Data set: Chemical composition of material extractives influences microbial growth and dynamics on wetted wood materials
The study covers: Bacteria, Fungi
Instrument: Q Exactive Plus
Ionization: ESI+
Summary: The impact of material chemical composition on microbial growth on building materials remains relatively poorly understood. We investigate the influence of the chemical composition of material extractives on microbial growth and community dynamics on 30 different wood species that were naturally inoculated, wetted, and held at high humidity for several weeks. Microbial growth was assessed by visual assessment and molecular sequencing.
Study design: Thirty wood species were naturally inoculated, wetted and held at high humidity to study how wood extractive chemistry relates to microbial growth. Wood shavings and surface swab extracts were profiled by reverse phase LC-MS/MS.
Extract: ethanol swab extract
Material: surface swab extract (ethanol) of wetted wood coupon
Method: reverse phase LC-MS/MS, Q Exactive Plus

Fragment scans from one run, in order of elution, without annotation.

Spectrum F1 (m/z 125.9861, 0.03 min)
Peak m/z  Rel. Int. (%)
67.9349  33
79.0540  8
81.0333  14
81.0697  65
83.0489  7
84.9375  17
84.9596  100
85.0646  7
85.9453  20
108.9613  25
109.0284  15
109.0648  15
109.1010  15
113.9638  9

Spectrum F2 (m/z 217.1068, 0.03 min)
Peak m/z  Rel. Int. (%)
69.0700  9
83.0491  19
101.0596  10
111.0440  48
130.9788  9
132.9944  8
155.0701  100
156.0734  5
158.9736  11
173.0808  80
174.0841  6
176.9844  11
199.0960  7
217.1065  60

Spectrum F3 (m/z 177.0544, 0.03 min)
Peak m/z  Rel. Int. (%)
55.9346  7
72.9370  5
89.9397  5
96.9608  30
97.9687  6
107.9503  7
113.9636  23
114.9715  8
117.9346  12
128.9505  29
135.9452  9
141.9585  10
149.0231  100
150.0264  6

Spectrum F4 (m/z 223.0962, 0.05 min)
Peak m/z  Rel. Int. (%)
72.9371  5
97.9687  24
113.9636  45
137.9640  3
141.9585  53
149.0232  100
150.0267  6
159.9691  3
177.0544  8

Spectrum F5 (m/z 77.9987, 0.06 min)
Peak m/z  Rel. Int. (%)
56.9649  17
61.0108  35
62.0186  6
63.9978  100

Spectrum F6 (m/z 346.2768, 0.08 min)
Peak m/z  Rel. Int. (%)
75.0260  100
93.0365  8
117.0728  16
286.2192  62
287.2224  3
304.2302  27

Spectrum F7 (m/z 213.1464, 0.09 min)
Peak m/z  Rel. Int. (%)
84.9596  20
96.9610  4
108.9611  5
113.9405  8
113.9634  11
125.9862  4
126.9719  7
131.9296  100
131.9506  6
149.9408  4
154.9666  18
172.9777  5
213.1458  14

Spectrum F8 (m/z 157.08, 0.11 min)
Peak m/z  Rel. Int. (%)
56.9650  19
69.0700  13
70.9417  13
72.9371  26
74.9377  16
78.9971  15
95.9733  29
106.9920  21
111.9682  100
113.9636  36
114.9655  15
115.9641  71
139.9628  12
157.0835  60

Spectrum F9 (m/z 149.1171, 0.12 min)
Peak m/z  Rel. Int. (%)
59.0493  48
72.9370  15
73.0647  100
89.9397  19
90.9030  8
96.0329  6
104.0085  14
105.0325  7
113.9635  27
121.0282  27
122.0190  13
130.9663  36
131.9296  16
132.0033  40

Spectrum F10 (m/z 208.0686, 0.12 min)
Peak m/z  Rel. Int. (%)
57.0701  3
59.0494  14
73.0648  16
84.9596  100
113.9639  3
116.9633  4
125.9860  23
160.9899  4
208.0681  4

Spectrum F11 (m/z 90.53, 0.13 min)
Peak m/z  Rel. Int. (%)
56.9650  100
61.0074  9
65.0386  9
70.0124  11
70.9803  4
72.0807  14
72.9370  65

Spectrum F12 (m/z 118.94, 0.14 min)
Peak m/z  Rel. Int. (%)
56.9424  23
56.9650  4
72.9371  39
74.9525  6
75.0260  11
78.9988  4
85.0067  4
88.0041  10
90.9477  15
91.0542  100
102.0130  10
113.9637  28
115.9638  23
118.9428  11

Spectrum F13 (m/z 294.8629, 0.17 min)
Peak m/z  Rel. Int. (%)
105.0179  4
115.0390  29
122.8533  3
129.0177  24
157.0493  100
158.0532  5
171.1382  4
212.0372  5
235.8703  7
254.0843  13

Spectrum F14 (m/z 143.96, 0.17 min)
Peak m/z  Rel. Int. (%)
55.0544  5
61.0075  11
62.9292  10
70.0126  14
84.9596  100
85.9453  6
97.1011  5
102.0132  6
103.9555  60
104.0086  25
108.9614  6
121.9660  16
122.0190  23
126.9716  6

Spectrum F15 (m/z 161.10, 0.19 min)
Peak m/z  Rel. Int. (%)
56.9424  10
72.9370  18
75.0261  3
84.9596  24
92.0526  4
97.9687  22
99.9689  4
113.9636  100
114.9661  17
118.0319  5
127.9795  5
133.0645  11
141.9585  10
142.9615  4

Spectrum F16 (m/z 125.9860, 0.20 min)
Peak m/z  Rel. Int. (%)
67.0541  10
67.9349  35
72.9369  6
79.0540  15
81.0696  34
84.9375  14
84.9596  100
85.9453  24
89.9397  12
108.9614  21
109.0647  11
109.1010  13
111.0206  6
113.9638  16

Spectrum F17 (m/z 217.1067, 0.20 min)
Peak m/z  Rel. Int. (%)
69.0699  11
83.0491  23
101.0598  10
111.0440  51
114.9839  6
130.9789  15
132.9948  9
155.0701  100
156.0740  7
158.9738  15
173.0807  81
176.9844  17
199.0961  8
217.1067  58

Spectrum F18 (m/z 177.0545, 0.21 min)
Peak m/z  Rel. Int. (%)
55.9347  7
72.9371  9
89.9398  5
96.9609  31
97.9688  17
107.9503  6
113.9637  48
114.9715  8
117.9347  14
128.9507  29
135.9452  10
141.9586  24
149.0233  100
150.0266  7

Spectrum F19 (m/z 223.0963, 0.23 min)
Peak m/z  Rel. Int. (%)
56.9425  4
72.9371  9
97.9687  48
113.9636  89
127.9791  4
137.9641  5
139.9633  3
140.9615  4
141.9585  100
149.0232  81
150.0266  5
159.9690  4
177.0544  7

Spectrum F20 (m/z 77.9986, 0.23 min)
Peak m/z  Rel. Int. (%)
52.2610  4
56.9650  11
61.0107  31
62.0186  6
63.9978  100

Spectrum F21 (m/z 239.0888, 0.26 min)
Peak m/z  Rel. Int. (%)
59.0493  29
63.9344  4
81.0696  3
91.0539  10
105.0332  100
110.9606  4
113.9635  19
163.0749  76
175.0049  5
191.1969  5
193.9304  6
198.0207  35
239.0880  33

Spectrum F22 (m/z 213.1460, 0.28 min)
Peak m/z  Rel. Int. (%)
84.9596  19
90.9032  4
92.9663  4
108.9609  6
113.9402  9
113.9637  15
125.9863  7
126.9720  12
131.9296  100
131.9503  6
149.9402  3
154.9666  30
172.9770  4
213.1460  11

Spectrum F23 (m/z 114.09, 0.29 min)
Peak m/z  Rel. Int. (%)
69.0697  9
72.9370  81
79.0540  7
96.0806  7
97.0647  3
114.0912  100

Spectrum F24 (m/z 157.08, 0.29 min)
Peak m/z  Rel. Int. (%)
56.9649  12
70.9418  16
72.9370  23
73.9373  8
74.9375  18
78.9969  9
95.9732  24
106.9918  11
111.9681  100
113.9634  36
114.9656  17
115.9639  74
139.9632  13
157.0834  37

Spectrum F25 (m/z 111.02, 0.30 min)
Peak m/z  Rel. Int. (%)
56.9650  29
61.0074  30
68.9934  24
70.0125  32
70.9418  18
72.9370  100
77.9986  90
78.9988  36
82.9963  15
87.0039  63
88.0041  46
89.0017  20
90.9475  27
98.9611  13

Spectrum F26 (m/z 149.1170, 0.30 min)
Peak m/z  Rel. Int. (%)
59.0493  53
71.9293  9
72.9370  25
73.0647  100
89.9398  33
104.0085  15
105.0327  11
112.9558  13
113.9635  48
121.0282  31
122.0191  12
130.9663  49
131.9297  20
132.0034  40

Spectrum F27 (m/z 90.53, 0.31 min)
Peak m/z  Rel. Int. (%)
56.9650  100
61.0073  9
65.0385  9
70.0125  10
70.9803  7
72.0805  11
72.9371  96

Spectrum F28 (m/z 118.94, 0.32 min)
Peak m/z  Rel. Int. (%)
56.9425  31
56.9648  4
70.0124  4
72.9371  48
76.9328  4
78.9987  10
88.0040  12
90.9477  19
91.0542  100
100.9563  5
102.0127  11
113.9634  29
115.9642  29
118.9426  16

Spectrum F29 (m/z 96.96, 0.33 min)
Peak m/z  Rel. Int. (%)
55.0545  4
56.0496  10
56.9650  60
62.9220  4
67.9958  5
70.9418  100
71.9401  31
72.9370  27
77.0009  44
78.9969  4
79.0175  5
79.0541  8
86.0063  37
88.9525  34

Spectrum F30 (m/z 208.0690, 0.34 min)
Peak m/z  Rel. Int. (%)
59.0493  14
73.0647  19
84.9595  100
116.9631  5
125.9860  20
160.9894  6
208.0693  5

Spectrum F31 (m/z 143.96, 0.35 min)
Peak m/z  Rel. Int. (%)
61.0074  5
62.9291  6
70.0126  6
83.0854  4
84.9595  100
85.9454  5
97.1011  4
102.0129  4
103.9554  44
104.0084  12
108.9612  5
121.9660  13
122.0191  11
126.9719  6

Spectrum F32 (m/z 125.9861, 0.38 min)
Peak m/z  Rel. Int. (%)
56.9649  9
67.9349  29
72.9372  12
79.0542  13
80.9925  8
81.0699  26
84.9375  14
84.9596  100
85.9453  25
89.9397  26
108.9615  17
109.0284  4
109.0649  7
109.1011  9

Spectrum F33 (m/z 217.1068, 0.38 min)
Peak m/z  Rel. Int. (%)
69.0698  12
83.0490  19
101.0595  10
111.0439  50
130.9663  8
130.9789  10
132.9943  11
155.0700  100
156.0733  6
158.9491  7
158.9736  13
173.0806  81
176.9844  15
217.1064  56

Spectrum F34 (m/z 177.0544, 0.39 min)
Peak m/z  Rel. Int. (%)
55.9346  8
72.9370  8
96.9608  36
97.9686  12
107.9502  6
113.9635  46
114.9714  10
117.9346  17
128.9505  35
130.9662  10
135.9452  12
141.9584  21
149.0231  100
150.0265  6

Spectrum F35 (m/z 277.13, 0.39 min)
Peak m/z  Rel. Int. (%)
111.0075  6
115.0388  31
129.0180  22
133.0495  6
157.0492  100
161.8696  5
173.8695  6
179.8799  7
189.0203  9
195.9120  6
197.8909  5
213.9219  10
235.8694  32
253.8803  13

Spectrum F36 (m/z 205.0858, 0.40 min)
Peak m/z  Rel. Int. (%)
55.9346  25
73.9449  22
96.9609  44
105.9346  22
113.9634  35
114.9715  11
117.9345  19
118.9424  14
128.9505  49
135.9453  24
141.9585  24
145.9295  100
149.0231  94
163.9398  78

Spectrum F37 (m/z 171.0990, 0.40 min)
Peak m/z  Rel. Int. (%)
69.0699  5
72.9371  29
88.9319  6
89.9398  23
96.9608  11
99.9478  8
109.9589  5
112.9558  17
113.9635  9
128.9505  17
129.9588  19
130.9664  100
148.9769  8
171.0998  8

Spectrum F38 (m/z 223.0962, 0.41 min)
Peak m/z  Rel. Int. (%)
56.9424  3
72.9371  6
97.9686  32
113.9636  59
137.9638  4
141.9584  68
149.0231  100
150.0267  5
177.0545  10

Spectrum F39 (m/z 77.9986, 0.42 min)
Peak m/z  Rel. Int. (%)
56.9649  26
60.4798  6
61.0106  27
62.0185  5
63.9978  100
74.5934  6

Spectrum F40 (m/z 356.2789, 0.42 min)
Peak m/z  Rel. Int. (%)
118.0778  19
159.0805  7
161.0959  100
162.0996  6
175.1116  6
176.1193  29
177.0908  39
249.1584  3
249.1847  81
250.1893  7

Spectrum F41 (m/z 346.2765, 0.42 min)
Peak m/z  Rel. Int. (%)
75.0260  100
93.0365  8
117.0729  14
230.2120  3
286.2195  59
287.2210  3
304.2294  27

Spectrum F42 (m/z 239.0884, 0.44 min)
Peak m/z  Rel. Int. (%)
59.0490  24
91.0539  7
105.0333  100
113.9635  16
119.0852  6
128.9712  5
131.9205  4
149.0594  5
156.9536  8
157.9511  5
163.0751  87
193.0160  5
198.0212  20
239.0885  32

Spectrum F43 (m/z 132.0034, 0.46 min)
Peak m/z  Rel. Int. (%)
72.9370  100
78.9988  6
88.0042  8
89.0018  3
90.9476  8
113.9636  70
115.9639  14
117.9594  7
127.9790  4

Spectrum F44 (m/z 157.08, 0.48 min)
Peak m/z  Rel. Int. (%)
56.9650  14
69.0700  8
70.9418  12
72.9371  18
74.9377  23
78.9968  10
95.9733  22
106.9919  12
111.9682  88
113.9636  26
114.9651  14
115.9640  100
139.9634  10
157.0835  43

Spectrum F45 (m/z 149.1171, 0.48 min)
Peak m/z  Rel. Int. (%)
59.0493  58
72.9370  20
73.0647  100
89.9398  33
90.9030  6
104.0085  13
105.0331  11
112.9556  11
113.9636  36
121.0282  35
122.0192  13
130.9662  54
131.9298  12
132.0034  38

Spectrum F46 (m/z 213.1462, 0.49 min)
Peak m/z  Rel. Int. (%)
84.9595  31
85.9449  6
108.9612  13
113.9405  23
113.9634  24
125.9635  6
125.9862  6
126.9715  17
128.9507  12
131.9295  100
131.9501  8
154.9665  50
172.9772  12
213.1461  19

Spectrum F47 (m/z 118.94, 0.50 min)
Peak m/z  Rel. Int. (%)
56.9425  27
56.9649  5
72.9371  38
74.9525  11
75.0258  6
88.0040  13
90.9476  14
91.0541  100
92.0574  4
100.9568  5
102.0127  12
113.9636  17
115.9641  42
118.9424  6

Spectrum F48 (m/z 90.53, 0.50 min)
Peak m/z  Rel. Int. (%)
56.9650  100
61.0074  3
65.0386  11
70.0126  12
70.9804  3
72.0807  10
72.9371  78
79.0177  4

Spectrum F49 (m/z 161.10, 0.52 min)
Peak m/z  Rel. Int. (%)
56.9424  12
72.9370  19
84.9596  26
97.9686  30
98.9614  7
99.9690  11
113.9635  100
114.9653  21
117.9795  5
118.0316  5
127.9796  5
133.0645  14
141.9583  10
142.9613  5

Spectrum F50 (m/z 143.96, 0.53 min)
Peak m/z  Rel. Int. (%)
55.0546  5
62.9291  5
70.0125  4
84.9596  100
85.9453  6
97.1011  5
103.9555  35
104.0085  12
108.9613  5
113.9636  4
121.9660  12
122.0191  11
126.9721  6
131.9620  4

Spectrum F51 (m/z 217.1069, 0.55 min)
Peak m/z  Rel. Int. (%)
55.0542  5
69.0699  9
83.0490  25
89.0592  5
101.0594  10
111.0439  53
130.9783  9
132.9945  8
155.0700  100
158.9735  8
173.0806  83
176.9844  10
199.0961  7
217.1064  58

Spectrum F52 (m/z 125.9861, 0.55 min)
Peak m/z  Rel. Int. (%)
67.9349  38
72.9370  13
79.0540  15
81.0331  10
81.0699  43
83.0490  5
84.9374  16
84.9596  100
85.9453  27
89.9398  16
108.9612  14
109.0646  13
109.1009  9
111.0207  6

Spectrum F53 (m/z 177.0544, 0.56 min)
Peak m/z  Rel. Int. (%)
55.9346  9
72.9370  8
89.9398  8
96.9608  41
97.9687  13
107.9502  8
113.9635  40
114.9714  11
117.9346  19
128.9505  41
135.9452  13
141.9584  18
149.0231  100
158.9609  7

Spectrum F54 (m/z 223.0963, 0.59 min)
Peak m/z  Rel. Int. (%)
72.9371  3
97.9687  17
113.9635  36
137.9639  5
141.9584  41
149.0231  100
150.0265  5
177.0544  8

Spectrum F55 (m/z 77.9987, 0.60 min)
Peak m/z  Rel. Int. (%)
50.4727  4
51.7744  5
56.9649  31
59.3628  5
61.0107  30
61.0136  5
63.9979  100
68.4066  6
69.2373  5
74.7723  5
74.8706  5

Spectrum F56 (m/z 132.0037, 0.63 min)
Peak m/z  Rel. Int. (%)
72.9370  100
78.9988  7
79.9966  3
88.0041  12
89.0018  7
90.9476  8
113.9635  73
115.9639  22
117.9594  11
127.9791  4

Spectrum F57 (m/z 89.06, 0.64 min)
Peak m/z  Rel. Int. (%)
56.9648  61
61.0287  100
70.0652  50
72.0443  89
72.0807  33
72.9370  56
89.0597  26

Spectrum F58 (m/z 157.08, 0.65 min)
Peak m/z  Rel. Int. (%)
56.9651  13
69.0698  14
70.9417  12
72.9371  13
74.9375  24
78.9969  13
95.9734  21
106.9919  16
111.9682  83
113.9637  22
114.9650  11
115.9639  100
139.9633  10
157.0835  45

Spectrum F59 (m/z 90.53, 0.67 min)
Peak m/z  Rel. Int. (%)
56.9650  100
61.0074  10
65.0387  13
70.0124  12
70.9803  7
72.0805  10
72.9370  68
79.0177  7

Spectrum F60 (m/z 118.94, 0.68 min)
Peak m/z  Rel. Int. (%)
56.9425  40
59.9304  4
72.9371  49
74.9528  17
75.0259  7
78.9985  9
88.0042  9
90.9477  16
91.0542  100
100.9566  6
102.0129  8
113.9637  10
115.9639  19
118.9424  15

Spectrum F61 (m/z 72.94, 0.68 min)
Peak m/z  Rel. Int. (%)
52.7263  20
54.8045  24
55.0544  100
72.9369  51

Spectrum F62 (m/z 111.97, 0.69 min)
Peak m/z  Rel. Int. (%)
56.9650  56
61.0074  50
67.0543  35
69.0696  13
70.0126  53
70.9417  41
71.9402  19
78.9988  64
79.0176  18
79.9967  49
88.0041  100
89.0018  72
98.9610  27
100.9565  15

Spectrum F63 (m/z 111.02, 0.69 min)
Peak m/z  Rel. Int. (%)
56.9650  58
61.0074  49
70.0125  77
70.9417  26
72.9370  75
77.9986  75
78.9988  76
79.0177  26
79.9965  30
87.0039  52
88.0041  100
89.0017  39
90.9475  22
98.9612  22

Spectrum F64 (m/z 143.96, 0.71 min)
Peak m/z  Rel. Int. (%)
55.0544  4
62.9291  4
70.0125  4
84.9596  100
85.9452  6
97.1012  6
102.0129  3
103.9555  31
104.0086  12
108.9614  3
121.9662  13
122.0190  11
126.9720  7

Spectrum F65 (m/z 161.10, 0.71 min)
Peak m/z  Rel. Int. (%)
56.9424  10
72.9370  19
84.9596  29
97.9687  23
98.9611  8
99.9689  11
113.9635  100
114.9653  17
115.9632  4
117.9794  7
118.0317  6
127.9796  7
133.0646  14
141.9583  9

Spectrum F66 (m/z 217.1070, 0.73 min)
Peak m/z  Rel. Int. (%)
55.0542  6
69.0698  11
83.0490  26
101.0596  9
111.0439  49
111.1164  7
130.9786  7
132.9944  6
155.0700  100
158.9731  8
173.0806  86
176.9844  10
199.0962  10
217.1064  62

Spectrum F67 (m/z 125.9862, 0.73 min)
Peak m/z  Rel. Int. (%)
67.0542  5
67.9349  30
72.9369  11
79.0540  13
80.9926  5
81.0334  9
81.0698  36
84.9375  13
84.9596  100
85.9454  20
89.9399  23
108.9614  16
109.0644  5
109.1010  13

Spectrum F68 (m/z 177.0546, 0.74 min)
Peak m/z  Rel. Int. (%)
55.9346  10
72.9370  5
89.9398  7
96.9608  38
97.9688  7
107.9502  8
113.9635  27
114.9715  12
117.9346  20
128.9505  36
135.9453  14
141.9584  12
149.0232  100
158.9613  6

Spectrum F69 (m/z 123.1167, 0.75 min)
Peak m/z  Rel. Int. (%)
56.9650  47
61.0075  79
67.0540  4
70.0126  100
77.0202  5
79.0178  37
79.0541  6
81.0698  11
86.0256  5
95.0490  11
123.1168  5

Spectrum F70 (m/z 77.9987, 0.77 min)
Peak m/z  Rel. Int. (%)
51.1147  4
56.9649  32
59.9741  6
61.0108  40
61.7529  5
63.9979  100
64.9823  5
67.8361  5

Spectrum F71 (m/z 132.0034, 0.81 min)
Peak m/z  Rel. Int. (%)
72.9370  100
75.0259  3
78.9988  6
79.9966  3
88.0041  9
89.0019  5
90.9475  8
113.9635  72
115.9639  17
117.9594  8
127.9790  4

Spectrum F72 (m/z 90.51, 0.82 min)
Peak m/z  Rel. Int. (%)
56.9650  100
61.0074  11
65.0387  13
70.0125  12
70.9804  6
72.0806  9
72.9370  79

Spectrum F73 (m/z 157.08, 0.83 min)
Peak m/z  Rel. Int. (%)
56.9650  20
69.0700  13
70.9417  16
72.9369  10
74.9374  22
78.9969  19
93.0698  8
95.9732  24
106.9917  20
111.9682  100
113.9636  18
115.9639  88
139.9628  12
157.0835  52

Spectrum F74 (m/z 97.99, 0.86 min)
Peak m/z  Rel. Int. (%)
56.9650  79
68.9934  7
70.0125  6
70.9416  4
72.9370  100
77.9987  38
81.0697  8
82.9963  8
87.0039  34
90.9476  30

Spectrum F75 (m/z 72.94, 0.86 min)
Peak m/z  Rel. Int. (%)
52.4668  23
55.0543  54
56.1605  24
57.4142  21
59.4842  23
72.9370  100

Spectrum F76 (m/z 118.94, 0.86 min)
Peak m/z  Rel. Int. (%)
56.9425  24
56.9650  33
60.9578  13
61.0074  27
70.0125  31
72.9371  34
82.0136  43
83.0145  13
84.0113  12
88.0042  14
91.0541  100
102.0128  18
115.9640  24
118.9430  12

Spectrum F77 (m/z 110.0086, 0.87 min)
Peak m/z  Rel. Int. (%)
56.9650  79
61.0074  92
68.9935  8
70.0125  100
70.9804  5
72.9370  29
77.0203  6
77.9987  25
78.9988  12
79.0177  31
82.9964  5
87.0039  19
88.0041  13
90.9476  6

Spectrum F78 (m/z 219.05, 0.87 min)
Peak m/z  Rel. Int. (%)
84.9597  8
84.9960  9
89.0596  18
111.0439  4
129.0219  29
141.9585  8
147.0328  26
158.9744  6
161.0123  7
173.0482  100
174.0840  7
176.9847  9
191.0587  62
219.0533  33

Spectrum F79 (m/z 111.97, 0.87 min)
Peak m/z  Rel. Int. (%)
56.9650  100
61.0074  83
67.0543  5
70.0125  96
70.9417  7
70.9803  7
71.9401  8
72.0089  5
78.9988  8
79.0177  32
79.9966  8
86.0255  5
88.0041  11
89.0017  9

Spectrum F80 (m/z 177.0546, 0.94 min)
Peak m/z  Rel. Int. (%)
78.9969  24
84.9596  8
96.9609  34
97.9688  13
106.9918  27
113.9636  41
114.9715  9
117.9347  15
128.9506  31
131.0017  12
135.9453  12
141.9585  21
149.0232  100
158.0026  14

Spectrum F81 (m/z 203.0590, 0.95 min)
Peak m/z  Rel. Int. (%)
56.9650  14
84.9596  100
85.0134  11
98.9752  20
99.9690  15
100.9910  11
101.9499  11
115.0066  17
125.9859  10
145.0170  34
157.0705  8
161.0119  48
163.0272  9
175.0811  31

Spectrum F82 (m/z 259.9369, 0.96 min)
Peak m/z  Rel. Int. (%)
84.9595  42
129.0220  19
147.0326  18
173.0482  100
190.9435  20
191.0586  65
199.9406  25
200.9370  49
208.9547  8
217.9518  22
218.9102  8
218.9472  34
219.0536  95
219.8975  10

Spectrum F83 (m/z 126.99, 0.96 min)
Peak m/z  Rel. Int. (%)
56.9650  7
68.9821  12
82.0135  17
84.9595  100
86.9926  4
110.0085  14

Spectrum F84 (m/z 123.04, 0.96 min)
Peak m/z  Rel. Int. (%)
56.9650  43
61.0074  100
68.9822  5
70.0125  95
77.0203  6
79.0177  28
82.0136  7
86.0255  4
86.9926  5

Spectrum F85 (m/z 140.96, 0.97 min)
Peak m/z  Rel. Int. (%)
56.9423  6
56.9649  10
82.0136  100
83.0144  5
97.9687  9
98.9613  4
100.0243  12
113.9633  16

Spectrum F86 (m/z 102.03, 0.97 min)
Peak m/z  Rel. Int. (%)
56.9650  100
60.9578  5
61.0074  29
70.0125  34
70.9804  4
79.0177  13
84.9596  65

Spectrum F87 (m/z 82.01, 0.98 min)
Peak m/z  Rel. Int. (%)
53.0188  8
56.9650  9
58.9979  7
62.0240  41
71.0290  49
82.0137  100

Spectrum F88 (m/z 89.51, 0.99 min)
Peak m/z  Rel. Int. (%)
56.9650  100
60.9578  4
61.0074  10
70.0125  12
70.9804  6
79.0177  4

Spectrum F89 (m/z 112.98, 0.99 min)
Peak m/z  Rel. Int. (%)
56.9650  83
60.9577  47
61.0074  30
63.0038  28
67.0542  13
70.0124  28
71.9402  48
71.9517  32
72.0089  39
72.9370  100
79.0176  12
81.0141  19
82.0173  14
84.9596  47

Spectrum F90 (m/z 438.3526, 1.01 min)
Peak m/z  Rel. Int. (%)
84.9594  3
186.9227  13
198.9404  3
214.9171  100
230.8898  4
232.9284  15

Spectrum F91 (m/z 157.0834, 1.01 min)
Peak m/z  Rel. Int. (%)
56.9650  100
60.9864  4
78.9969  29
84.9596  8
95.9731  3
97.9912  14
98.9753  6
106.9917  22
110.0709  5
111.9680  6
115.9636  4
157.0833  45
